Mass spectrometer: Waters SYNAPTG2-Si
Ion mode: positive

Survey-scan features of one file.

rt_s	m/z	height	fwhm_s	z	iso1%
50	354.168	2.4e5	9	2	45
50	485.245	2.1e5	10	2	60
50	290.397	3.4e4	8	-	-
50	328.496	2.0e4	8	3	44
50	290.645	1.5e4	8	-	-
50	287.290	1.3e4	8	-	-
50	293.890	1.3e4	8	-	-
51	397.704	3.7e5	9	-	-
51	286.903	3.0e5	6	-	-
51	382.861	1.8e5	8	-	-
51	324.497	1.2e5	9	3	33
51	398.695	9.0e4	9	1	2
51	294.809	8.8e4	8	3	49
51	532.240	8.7e4	8	1	17
51	324.036	8.3e4	6	-	-
51	376.683	6.0e4	8	2	48
51	397.925	5.7e4	8	-	-
51	323.983	5.6e4	8	-	-
51	383.188	5.6e4	11	-	-
51	345.161	4.9e4	8	2	31
51	389.178	2.9e4	8	2	31
51	464.223	2.1e4	9	2	53
51	485.493	1.7e4	8	-	-
51	441.709	1.7e4	8	2	35
51	399.193	1.6e4	8	-	-
51	579.785	1.4e4	11	2	43
51	391.521	1.4e4	8	3	45
51	319.153	1.3e4	8	3	32
51	283.639	1.3e4	8	2	18
52	382.200	3.6e5	11	3	85
52	572.791	3.2e5	13	2	83
52	323.835	2.8e5	10	3	78
52	287.150	2.3e5	7	-	-
52	398.199	2.3e5	10	-	-
52	573.785	1.7e5	12	1	5
52	287.394	1.3e5	8	1	1
52	382.415	9.2e4	8	3	36
52	486.238	7.0e4	9	1	3
52	382.358	6.2e4	9	-	-
52	574.282	5.5e4	10	1	3
52	363.510	4.9e4	9	3	48
52	573.058	4.7e4	8	1	2
52	287.643	4.5e4	8	-	-
52	287.085	4.5e4	7	-	-
52	309.818	4.5e4	7	3	47
52	377.515	3.6e4	8	3	47
52	544.760	3.4e4	12	2	58
52	386.857	3.0e4	9	3	37
52	283.389	2.6e4	7	-	-
52	565.769	2.4e4	10	2	47
52	436.206	2.0e4	9	3	57
52	476.722	1.6e4	8	2	39
52	282.635	1.6e4	10	2	28
52	324.361	1.6e4	7	-	-
52	573.556	1.5e4	9	-	-
52	485.426	1.3e4	10	2	32
52	457.216	1.3e4	9	2	46
52	318.151	1.2e4	8	3	37
56	263.155	4.6e5	13	-	-
56	425.205	3.1e5	12	-	-
56	291.649	2.8e5	10	-	-
56	300.653	2.8e5	14	-	-
56	176.095	2.7e5	17	-	-
56	582.278	2.6e5	11	1	33
56	292.144	1.8e5	12	2	25
56	301.150	1.6e5	12	2	29
56	264.150	1.5e5	12	1	10
56	294.121	1.1e5	6	1	13
56	426.203	9.7e4	10	1	14
56	200.767	8.3e4	4	3	30
56	263.336	6.7e4	5	-	-
56	408.192	6.6e4	11	1	20
56	372.175	5.9e4	5	2	28
56	177.094	5.5e4	7	1	9
56	158.081	4.7e4	7	1	4
56	313.144	4.3e4	5	2	27
56	338.145	3.3e4	10	1	11
56	320.134	2.1e4	11	-	-
56	194.103	1.6e4	4	-	-
57	544.250	3.1e4	9	-	-
58	303.126	6.3e4	7	2	46
58	389.512	4.8e4	4	3	65
58	310.616	2.1e4	8	-	-
58	583.763	2.0e4	4	1	36
59	359.617	6.1e4	7	2	48
59	368.621	3.2e4	8	2	43
59	360.615	2.5e4	7	2	24
59	367.606	2.5e4	7	2	35
62	407.193	2.2e5	13	-	-
62	110.008	6.4e4	9	-	-
62	291.839	2.3e4	10	-	-
62	291.789	2.1e4	10	-	-
63	182.963	1.7e5	7	-	-
63	200.974	1.4e5	7	-	-
63	132.078	1.3e5	10	-	-
63	246.121	1.3e5	11	1	10
63	198.940	1.2e5	8	1	11
63	223.990	9.1e4	8	-	-
63	221.125	5.1e4	13	1	7
63	202.971	5.0e4	7	1	11
63	184.961	4.9e4	7	1	14
63	218.985	4.9e4	7	1	24
63	201.975	4.8e4	7	-	-
63	183.964	4.7e4	7	-	-
63	204.098	4.5e4	8	1	6
63	214.918	2.7e4	8	-	-
63	224.991	2.5e4	7	-	-
63	225.989	2.4e4	8	-	-
63	132.577	1.9e4	7	-	-
63	84.959	1.2e4	9	-	-
64	398.906	5.4e4	8	1	36
64	216.951	3.1e4	8	1	12
64	442.878	2.8e4	7	1	29
64	242.001	2.6e4	8	-	-
64	384.928	2.2e4	8	1	39
64	426.904	2.2e4	6	1	37
64	400.912	2.0e4	7	1	20
64	383.931	2.0e4	7	-	-
64	400.936	1.5e4	8	-	-
64	556.865	1.5e4	6	1	33
64	512.890	1.4e4	7	1	49
64	402.938	1.4e4	7	1	34
64	328.899	1.4e4	8	1	18
65	268.950	4.1e4	6	-	-
65	312.921	3.6e4	7	1	30
65	269.950	1.3e4	7	-	-
65	240.954	1.2e4	8	-	-
66	250.950	2.6e4	3	-	-
66	266.929	2.4e4	4	-	-
67	202.069	7.9e4	4	-	-
68	317.020	2.9e4	3	-	-
68	265.023	1.4e4	4	-	-
69	203.057	3.1e5	11	-	-
69	249.046	8.9e4	4	1	20
69	372.175	7.1e4	5	2	28
69	313.145	6.2e4	6	2	41
69	204.056	5.4e4	7	-	-
69	320.150	2.6e4	5	-	-
69	307.655	1.7e4	6	2	19
69	467.058	1.5e4	3	1	21
70	143.018	6.6e4	12	-	-
70	383.116	6.0e4	6	1	9
70	357.170	5.2e4	5	2	25
70	451.079	4.7e4	11	1	38
70	367.182	3.4e4	4	-	-
70	409.204	3.4e4	4	-	-
70	309.166	3.0e4	6	1	13
70	571.262	2.1e4	4	-	-
70	405.076	2.1e4	7	-	-
70	445.089	1.3e4	17	-	-
70	450.197	1.3e4	5	1	20
71	205.070	2.0e5	9	1	9
71	251.060	6.2e4	6	1	14
71	453.092	6.0e4	6	1	31
71	409.102	3.4e4	5	1	26
71	407.087	2.9e4	5	1	37
71	305.064	2.8e4	5	2	42
71	319.036	2.1e4	5	-	-
71	306.066	2.0e4	5	2	35
71	395.094	1.6e4	5	2	51
71	216.039	1.3e4	4	2	39
71	152.015	1.3e4	6	2	16
73	265.078	8.9e4	6	1	18
73	290.078	8.1e4	6	2	20
73	201.053	8.1e4	5	-	-
73	194.070	7.4e4	4	2	20
73	337.173	7.3e4	5	1	12
73	282.087	7.2e4	6	2	26
73	202.059	6.6e4	4	-	-
73	200.045	6.2e4	6	-	-
73	387.137	5.2e4	5	1	19
73	193.061	4.7e4	5	2	18
73	144.025	4.1e4	4	-	-
73	192.050	3.8e4	5	2	15
73	184.057	3.3e4	5	2	20
73	291.083	2.4e4	4	-	-
73	183.049	2.3e4	6	2	21
73	191.039	2.3e4	5	2	13
73	205.557	1.9e4	4	-	-
73	273.083	1.9e4	7	2	31
73	293.074	1.7e4	6	2	42
73	283.090	1.6e4	5	-	-
73	213.045	1.6e4	6	2	34
73	294.076	1.3e4	4	2	38
75	137.073	2.1e5	8	1	17
75	424.172	4.8e4	8	2	36
75	188.175	2.4e4	8	1	9
75	453.157	2.1e4	6	2	31
76	343.154	3.4e5	7	2	48
76	510.200	1.6e5	6	1	17
76	344.149	9.7e4	6	2	28
76	445.168	7.3e4	6	2	41
76	444.163	6.8e4	7	2	54
76	343.360	4.2e4	5	-	-
76	452.153	3.4e4	7	2	35
76	230.059	2.9e4	5	-	-
76	456.153	1.8e4	6	2	59
76	464.515	1.7e4	4	3	77
76	479.155	1.4e4	6	2	43
77	364.123	8.9e4	6	-	-
